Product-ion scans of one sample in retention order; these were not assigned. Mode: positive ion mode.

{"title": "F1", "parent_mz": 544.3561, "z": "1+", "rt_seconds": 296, "data": [[86.0965, 9], [113.9088, 2], [146.9816, 34], [197.8098, 2], [267.1418, 3], [339.2912, 13], [441.2981, 17], [457.2921, 100], [485.2655, 18], [544.3597, 40]]}

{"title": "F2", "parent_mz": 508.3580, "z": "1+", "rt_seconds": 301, "data": [[95.0858, 3], [135.1166, 6], [170.0581, 4], [219.2100, 6], [237.2202, 9], [327.3086, 4], [339.2887, 10], [405.2987, 20], [413.8442, 4], [421.2921, 100], [508.3621, 45]]}

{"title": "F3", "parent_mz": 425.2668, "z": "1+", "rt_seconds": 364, "data": [[90.9767, 7], [220.9348, 8], [273.9656, 3], [281.1361, 4], [365.1927, 21], [375.4530, 3], [425.2665, 100]]}

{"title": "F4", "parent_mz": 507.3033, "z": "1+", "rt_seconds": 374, "data": [[97.0284, 100], [104.9679, 4], [110.8791, 2], [115.0392, 3], [162.9736, 3], [164.9888, 6], [176.9895, 3], [194.9997, 33], [237.0106, 15], [354.2465, 3], [460.2105, 4], [507.3026, 86]]}

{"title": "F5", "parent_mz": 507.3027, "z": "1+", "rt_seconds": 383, "data": [[97.0284, 100], [104.9678, 5], [138.9739, 4], [164.9892, 6], [194.9995, 19], [227.9582, 4], [237.0101, 18], [427.3417, 5], [439.3764, 28], [499.6912, 4], [507.3041, 92]]}

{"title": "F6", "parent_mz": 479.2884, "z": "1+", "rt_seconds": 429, "data": [[87.9596, 2], [95.0341, 4], [96.9510, 2], [148.0610, 3], [149.0682, 11], [150.9145, 2], [167.9582, 2], [175.0474, 16], [327.2299, 4], [368.3485, 2], [374.2336, 2], [421.1299, 2], [422.9074, 2], [479.2880, 100]]}

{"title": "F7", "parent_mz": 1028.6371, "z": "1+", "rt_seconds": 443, "data": [[81.0698, 3], [83.0854, 4], [95.0857, 4], [97.1013, 3], [244.2269, 9], [254.2834, 3], [266.2842, 24], [284.2949, 26], [360.1750, 2], [492.4780, 9], [510.4880, 100], [528.4981, 62], [686.5147, 6], [764.1300, 2], [921.0789, 2]]}

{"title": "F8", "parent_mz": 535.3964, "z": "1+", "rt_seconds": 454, "data": [[467.4064, 100], [517.2498, 11]]}

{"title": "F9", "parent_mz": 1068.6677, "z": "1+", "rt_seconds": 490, "data": [[83.0856, 3], [89.8769, 3], [95.0857, 7], [121.1012, 3], [146.0837, 2], [177.9290, 2], [181.1958, 4], [244.2270, 11], [306.3160, 20], [324.3260, 23], [532.5153, 5], [550.5186, 100], [568.5285, 47], [726.5557, 5]]}

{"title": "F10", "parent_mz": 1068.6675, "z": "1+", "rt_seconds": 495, "data": [[81.0700, 5], [83.0856, 3], [95.0855, 4], [109.1012, 4], [121.1010, 3], [244.2265, 12], [294.3170, 2], [306.3154, 24], [324.3258, 25], [532.5084, 5], [550.5186, 100], [568.5297, 42], [726.5540, 4]]}

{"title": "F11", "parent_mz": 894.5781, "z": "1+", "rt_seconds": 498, "data": [[78.9871, 2], [81.0699, 7], [83.0856, 2], [95.0855, 5], [97.8921, 2], [109.1011, 4], [244.2272, 10], [254.2844, 4], [266.2838, 27], [284.2942, 28], [478.9396, 3], [492.4772, 10], [510.4872, 100], [528.4966, 31]]}

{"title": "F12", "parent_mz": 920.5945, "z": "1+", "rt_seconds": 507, "data": [[76.9724, 3], [81.0699, 3], [87.0025, 3], [93.0699, 3], [95.0857, 9], [109.1012, 5], [194.2161, 3], [238.2153, 3], [244.2271, 12], [292.2994, 25], [310.3100, 20], [316.1856, 3], [505.4991, 3], [518.4934, 9], [536.5027, 100], [547.3518, 3], [554.5146, 41], [712.5295, 3]]}

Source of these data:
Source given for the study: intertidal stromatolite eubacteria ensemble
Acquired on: Q Exactive
Preparation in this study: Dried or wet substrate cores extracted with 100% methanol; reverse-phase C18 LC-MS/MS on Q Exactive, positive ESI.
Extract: methanol (100%)
Time: day 1
Core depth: middle
Material: stromatolite substrate core
Method: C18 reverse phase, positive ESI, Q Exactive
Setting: Lower of pool
Data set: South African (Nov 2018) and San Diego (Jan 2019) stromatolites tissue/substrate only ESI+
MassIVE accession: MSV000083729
